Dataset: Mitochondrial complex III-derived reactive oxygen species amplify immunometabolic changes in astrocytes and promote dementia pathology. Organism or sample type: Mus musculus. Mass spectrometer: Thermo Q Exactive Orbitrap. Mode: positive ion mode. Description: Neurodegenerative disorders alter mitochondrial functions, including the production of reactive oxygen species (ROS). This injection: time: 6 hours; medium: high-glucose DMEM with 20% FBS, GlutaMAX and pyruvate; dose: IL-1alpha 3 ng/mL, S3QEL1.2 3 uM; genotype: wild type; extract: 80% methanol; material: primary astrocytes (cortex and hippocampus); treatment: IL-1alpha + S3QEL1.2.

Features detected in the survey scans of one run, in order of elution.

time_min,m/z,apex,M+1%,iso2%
14.00,464.128,1.3e5,21,-
14.00,295.093,8.6e4,-,-
14.00,468.873,3.8e4,-,-
14.00,246.938,3.2e4,-,-
14.02,305.097,1.5e5,13,-
14.02,330.072,9.3e4,-,-
14.02,327.079,8.0e4,-,-
14.02,126.022,3.2e4,-,-
14.07,218.150,8.1e4,-,-
14.09,358.875,8.9e4,-,-
14.09,590.088,7.8e4,-,-
14.09,478.835,4.4e4,-,-
14.09,438.841,4.0e4,-,-
14.11,438.854,5.4e4,-,-
14.13,183.974,1.5e5,-,-
14.13,436.865,7.1e4,-,-
14.13,158.922,5.5e4,-,-
14.13,360.883,4.4e4,-,-
14.15,458.847,4.0e4,-,-
14.15,412.894,3.6e4,-,-
14.15,338.901,3.4e4,-,-
14.18,377.000,2.4e5,11,-
14.18,262.906,1.7e5,-,-
14.18,372.045,1.6e5,-,-
14.18,240.924,1.5e5,-,-
14.18,380.857,1.4e5,-,-
14.18,496.959,4.4e4,-,-
14.20,142.948,4.5e5,-,-
14.20,191.139,1.4e5,-,-
14.20,263.087,1.2e5,-,-
14.20,460.836,6.3e4,-,-
14.20,300.891,5.9e4,-,-
14.20,164.930,5.7e4,-,-
14.22,291.082,1.0e5,-,-
14.22,313.064,6.7e4,-,-
14.22,379.915,6.2e4,-,-
14.29,212.953,1.4e5,-,-
14.29,271.053,4.8e4,-,-
14.29,310.930,3.4e4,-,-
14.31,249.071,2.8e5,9,-
14.31,386.912,3.7e4,-,-
14.31,262.897,3.4e4,-,-
14.33,348.915,5.4e4,-,-
14.33,253.980,3.2e4,-,-
14.33,508.862,3.1e4,-,-
14.35,724.877,4.4e4,-,-
14.35,332.902,3.8e4,-,-
14.35,380.935,3.3e4,-,-
14.37,310.920,9.3e4,-,-
14.37,674.937,5.8e4,-,-
14.39,190.971,3.8e5,-,-
14.39,444.031,2.0e5,11,-
14.39,604.920,1.5e5,27,20
14.39,506.944,1.2e5,29,25
14.39,702.897,8.6e4,-,-
14.39,669.983,5.7e4,-,-
14.39,772.903,4.0e4,-,-
14.39,486.878,3.6e4,-,-
14.39,599.978,3.3e4,-,-
14.41,210.016,3.4e5,-,-
14.41,564.998,8.0e4,26,-
14.41,231.998,7.7e4,-,-
14.41,246.967,6.2e4,-,-
14.41,522.931,5.2e4,-,-
14.41,265.982,3.4e4,-,-
14.41,561.968,3.4e4,-,-
14.41,652.957,3.1e4,-,-
14.43,523.971,2.7e5,21,10
14.43,186.016,2.5e5,-,-
14.43,192.005,1.6e5,-,-
14.43,528.940,1.4e5,-,-
14.43,524.955,1.0e5,-,-
14.43,150.979,7.8e4,-,-
14.43,719.914,7.0e4,-,-
14.43,626.903,6.6e4,-,-
14.46,621.938,9.2e4,24,23
14.46,244.023,7.1e4,-,-
14.46,990.916,5.0e4,39,-
14.46,775.211,4.7e4,-,-
14.48,248.021,1.1e5,-,-
14.48,541.981,4.1e4,-,-
14.48,292.042,3.7e4,-,-
14.50,133.028,2.4e5,-,-
14.50,137.983,2.2e5,-,-
14.50,252.977,1.2e5,-,-
14.50,179.009,6.3e4,-,-
14.50,176.961,4.7e4,-,-
14.50,158.912,4.6e4,-,-
14.50,118.082,4.6e4,-,-
14.50,374.941,4.2e4,-,-
14.50,259.021,3.9e4,-,-
14.50,277.031,3.6e4,-,-
14.50,243.026,3.4e4,-,-
14.50,367.970,3.2e4,-,-
14.52,142.938,3.3e5,-,-
14.52,617.064,9.9e4,18,-
14.52,256.927,7.5e4,-,-
14.52,224.991,3.7e4,-,-
14.52,431.890,3.7e4,-,-
14.54,257.932,9.4e4,-,-
14.54,248.076,4.0e4,-,-
14.56,183.965,2.4e5,-,-
14.56,253.046,1.0e5,-,-
14.56,300.974,4.6e4,-,-
14.56,372.995,3.9e4,-,-
14.58,262.887,1.3e5,-,-
14.58,155.079,1.2e5,-,-
14.58,278.909,7.3e4,-,-
14.58,318.892,3.1e4,-,-
14.60,115.086,4.6e5,6,-
14.60,357.924,4.2e4,-,-
14.60,414.873,3.2e4,-,-
14.63,625.920,5.9e4,-,-
14.63,164.920,5.1e4,-,-
14.63,70.065,3.1e4,-,-
14.65,505.960,2.2e5,-,-
14.65,546.987,1.4e5,20,-
14.65,616.081,6.2e4,-,-
14.65,501.017,3.4e4,-,-
14.67,505.973,3.0e5,9,-
14.67,522.987,9.7e4,-,-
14.67,701.913,7.3e4,-,-
14.67,723.893,4.6e4,-,-
14.69,603.937,1.4e5,19,-
14.71,262.897,4.0e4,-,-
14.73,365.049,5.6e4,-,-
14.73,527.957,5.3e4,-,-
14.73,314.963,3.2e4,-,-
14.75,310.008,9.3e4,-,-
14.78,251.160,9.0e4,-,-
14.78,189.134,7.1e4,-,-
14.80,264.053,6.0e4,-,-
14.80,256.042,3.2e4,-,-
14.82,316.051,2.8e5,18,14
14.82,297.056,1.7e5,20,18
14.82,210.060,4.3e4,-,-
14.84,275.024,1.0e5,-,-
14.84,410.957,8.2e4,-,-
14.84,438.854,5.3e4,-,-
14.84,714.808,4.2e4,-,-
14.84,230.990,4.1e4,-,-
14.84,334.974,3.4e4,-,-
14.84,375.988,3.4e4,-,-
14.84,203.150,3.3e4,-,-
14.84,116.107,3.2e4,-,-
14.86,236.998,3.1e5,7,-
14.86,357.933,8.6e4,-,-
14.86,163.107,8.2e4,-,-
14.86,432.939,6.9e4,-,-
14.86,779.518,4.5e4,-,-
14.86,256.030,4.2e4,-,-
14.86,297.006,4.1e4,-,-
14.86,356.956,3.7e4,-,-
14.86,252.972,3.6e4,-,-
14.86,508.934,3.1e4,-,-
14.88,354.006,1.2e5,20,13
14.88,436.866,4.6e4,-,-
14.88,161.121,3.5e4,-,-
14.95,181.028,6.3e4,-,-
14.95,779.335,4.6e4,-,-
14.95,118.083,4.5e4,-,-
14.97,714.474,4.1e4,-,-
14.99,779.426,5.7e4,-,-
15.03,162.125,5.3e4,-,-
15.03,218.149,3.2e4,-,-
15.06,183.110,3.4e5,8,-
15.08,161.121,5.3e4,-,-
15.08,306.075,4.6e4,-,-
15.10,240.924,1.3e5,-,-
15.10,460.836,7.8e4,-,-
15.10,340.062,6.9e4,-,-
15.10,161.134,4.0e4,-,-
15.10,261.120,3.3e4,-,-
15.12,278.880,3.3e4,-,-
15.14,412.894,6.5e4,-,-
15.14,379.915,6.1e4,-,-
15.17,262.906,1.9e5,-,-
15.17,380.857,1.1e5,-,-
15.17,300.891,8.7e4,-,-
15.17,360.883,3.6e4,-,-
15.19,424.101,2.4e5,19,-
15.19,434.984,1.8e5,9,-
15.19,183.974,1.6e5,-,-
15.19,164.930,1.1e5,-,-
15.19,263.027,7.6e4,-,-
15.19,452.011,6.9e4,-,-
15.19,446.083,5.8e4,-,-
15.19,779.699,4.4e4,-,-
15.19,128.953,3.4e4,-,-
15.21,414.883,9.1e4,-,-
15.21,300.983,8.4e4,-,-
15.21,456.966,7.0e4,-,-
15.21,458.847,4.7e4,-,-
15.23,266.966,4.8e4,-,-
15.23,394.883,3.2e4,-,-
15.25,243.983,4.7e4,-,-
15.25,355.944,3.7e4,-,-
15.25,313.933,3.2e4,-,-
15.25,337.933,3.2e4,-,-
15.28,158.922,6.4e4,-,-
15.30,487.212,7.5e4,28,-
15.30,372.035,7.1e4,-,-
15.30,203.006,5.2e4,-,-
15.30,779.608,4.6e4,-,-
15.30,456.858,3.4e4,-,-
15.32,220.925,4.8e4,-,-
15.32,466.112,4.1e4,-,-
15.36,331.944,4.3e4,-,-
15.38,545.981,2.7e5,-,-
15.38,643.941,1.4e5,29,16
15.38,567.962,8.9e4,-,-
15.38,562.994,7.9e4,-,-
15.38,741.919,6.2e4,-,-
15.38,763.901,5.1e4,-,-
15.38,665.923,4.5e4,-,-
15.41,247.093,6.4e4,-,-
15.43,563.977,1.9e5,21,17
15.43,586.993,8.8e4,31,18
15.43,581.003,5.6e4,-,-
15.45,275.978,4.5e4,-,-
15.47,264.053,6.7e4,-,-
15.47,347.142,6.0e4,-,-
15.47,362.984,4.9e4,-,-
15.49,325.160,4.0e5,14,-
15.49,118.082,4.5e4,-,-
15.51,341.003,1.6e5,-,-
15.51,358.029,6.7e4,-,-
15.51,692.078,4.7e4,-,-
15.54,504.981,4.7e4,-,-
15.54,790.049,3.9e4,-,-
15.56,463.012,8.8e4,-,-
15.56,130.080,5.5e4,-,-
15.56,105.074,5.0e4,-,-
15.56,714.893,3.9e4,-,-
15.58,670.102,1.7e5,23,-
15.58,465.000,5.3e4,-,-
15.58,779.518,5.0e4,-,-
15.58,714.725,4.6e4,-,-
15.58,213.065,3.3e4,-,-
15.58,110.071,3.1e4,-,-
15.60,189.134,1.2e5,-,-
15.60,130.081,1.0e5,-,-
15.60,135.055,5.4e4,-,-
15.62,147.105,4.5e5,-,-
15.62,147.102,1.4e5,-,-
15.62,174.123,5.7e4,-,-
15.62,136.112,4.2e4,-,-
15.62,545.963,3.6e4,-,-
15.62,104.082,3.4e4,-,-
15.64,147.104,2.5e5,-,-
15.64,72.081,1.1e5,-,-
15.64,147.126,7.0e4,-,-
15.64,185.165,5.0e4,-,-
15.64,487.108,4.3e4,-,-
15.64,136.021,3.2e4,-,-
15.66,952.744,3.9e4,-,-
15.66,120.102,3.8e4,-,-
15.66,609.130,3.6e4,-,-
15.68,130.081,1.6e5,-,-
15.68,146.165,1.0e5,-,-
15.68,337.169,3.1e4,-,-
15.70,158.165,8.3e4,-,-
15.70,340.189,7.3e4,-,-
15.72,315.187,1.2e5,-,-
15.72,511.139,6.7e4,-,-
15.72,489.171,5.0e4,-,-
15.72,116.143,4.2e4,-,-
15.72,571.120,3.7e4,-,-
15.72,231.092,3.2e4,-,-
15.74,727.145,4.1e5,31,9
15.74,749.127,1.8e5,21,-
15.74,873.251,1.2e5,30,-
15.74,291.112,8.5e4,-,-
15.74,535.111,7.1e4,-,-
15.74,102.091,7.1e4,-,-
15.74,561.257,6.6e4,-,-
15.74,74.023,6.1e4,-,-
15.74,315.199,6.0e4,-,-
15.74,901.924,5.7e4,-,-
15.74,363.046,5.2e4,-,-
15.74,399.144,4.9e4,-,-
15.74,359.163,4.2e4,-,-
15.74,117.102,3.9e4,-,-
15.74,625.004,3.8e4,-,-
15.74,249.102,3.6e4,-,-
15.74,365.047,3.3e4,-,-
15.77,191.076,4.4e5,8,-
15.77,405.008,2.8e5,11,-
15.77,413.163,1.9e5,25,-
15.77,267.071,1.7e5,-,-
15.77,229.103,1.5e5,-,-
15.77,413.176,6.8e4,-,-
15.77,583.239,5.6e4,-,-
15.77,409.011,5.5e4,-,-
15.77,533.121,4.8e4,-,-
15.77,826.850,4.6e4,-,-
15.77,435.159,3.8e4,-,-
15.77,308.217,3.2e4,-,-
15.77,133.105,3.2e4,-,-
15.79,289.053,2.7e5,-,-
15.79,130.082,1.0e5,-,-
15.79,130.105,8.9e4,-,-
15.79,581.040,8.3e4,-,-
15.79,603.023,8.1e4,-,-
15.79,415.151,7.7e4,-,-
15.79,901.839,6.4e4,-,-
15.79,275.207,5.8e4,-,-
15.79,90.091,5.7e4,-,-
15.79,435.145,5.6e4,-,-
15.79,251.085,4.0e4,-,-
15.79,631.111,3.9e4,-,-
15.79,241.227,3.6e4,-,-
15.79,164.070,3.2e4,-,-
15.81,89.107,2.1e5,-,-
15.81,387.029,1.8e5,-,-
15.81,422.035,1.6e5,-,-
15.81,101.107,8.9e4,-,-
15.81,112.076,8.8e4,-,-
15.81,131.083,8.2e4,-,-
15.81,391.194,4.5e4,-,-
15.81,140.107,4.4e4,-,-
15.81,147.129,4.1e4,-,-
15.81,587.148,3.4e4,-,-
15.81,154.086,3.3e4,-,-
15.83,513.129,1.7e5,-,-
15.83,511.156,1.1e5,-,-
15.83,320.217,5.0e4,-,-
15.83,130.094,3.8e4,-,-
15.83,202.122,3.4e4,-,-
15.83,431.011,3.4e4,-,-
15.85,329.068,6.6e4,-,-
15.85,147.065,5.5e4,-,-
15.85,142.086,4.6e4,-,-
15.85,149.023,4.4e4,-,-
15.87,79.021,4.4e5,-,-
15.87,118.082,4.4e4,-,-
15.87,327.007,3.7e4,-,-
15.89,345.048,5.2e4,-,-
15.89,185.068,3.8e4,-,-
15.91,425.014,9.5e4,-,-
15.91,446.996,5.7e4,-,-
15.91,118.082,3.1e4,-,-
15.93,486.982,6.1e4,-,-
15.93,127.086,6.0e4,-,-
15.93,461.022,5.5e4,-,-
15.93,151.086,4.6e4,-,-
15.93,289.040,3.7e4,-,-
15.95,327.079,1.4e5,-,-
15.95,365.035,1.2e5,-,-
15.95,122.096,1.1e5,-,-
15.95,267.059,9.3e4,-,-
15.95,250.037,8.7e4,-,-
15.95,311.035,7.3e4,-,-
15.95,901.745,6.5e4,-,-
15.95,483.003,6.4e4,-,-
15.95,484.993,6.1e4,-,-
15.95,387.017,5.1e4,-,-
15.98,278.909,4.8e4,-,-
15.98,562.976,3.5e4,-,-
16.02,901.926,8.3e4,-,-
16.06,181.162,6.8e4,-,-
16.06,236.998,3.2e4,-,-
16.08,902.107,5.1e4,-,-
16.08,147.055,3.5e4,-,-
16.08,827.017,3.4e4,-,-
16.10,215.157,5.3e4,-,-
16.10,259.190,4.9e4,-,-
16.10,902.200,4.7e4,-,-
16.10,224.128,3.1e4,-,-
16.12,901.836,7.0e4,-,-
16.12,187.037,4.6e4,-,-
16.12,416.872,3.1e4,-,-
16.14,512.999,7.4e4,-,-
16.14,175.154,5.1e4,-,-
16.14,117.066,3.2e4,-,-
16.14,188.091,3.0e4,-,-
16.17,180.074,3.9e4,-,-
16.17,213.065,3.0e4,-,-
16.19,165.137,3.2e4,-,-
16.21,177.122,4.4e5,9,-
16.21,70.065,1.9e5,-,-
16.21,447.207,5.6e4,-,-
16.21,514.988,5.3e4,-,-
16.21,763.325,5.0e4,-,-
16.21,493.006,4.9e4,-,-
16.21,178.122,3.3e4,-,-
16.21,532.990,3.2e4,-,-
16.23,175.129,4.2e5,-,-
16.23,469.189,1.4e5,-,-
16.23,207.078,6.2e4,-,-
16.23,437.018,5.9e4,-,-
16.23,160.097,4.0e4,-,-
16.23,155.118,4.0e4,-,-
16.23,333.033,3.8e4,-,-
16.23,441.170,3.6e4,-,-
16.23,534.981,3.6e4,-,-
16.25,114.102,7.3e4,-,-
16.25,179.089,6.8e4,-,-
16.25,491.018,5.4e4,-,-
16.25,357.074,5.3e4,-,-
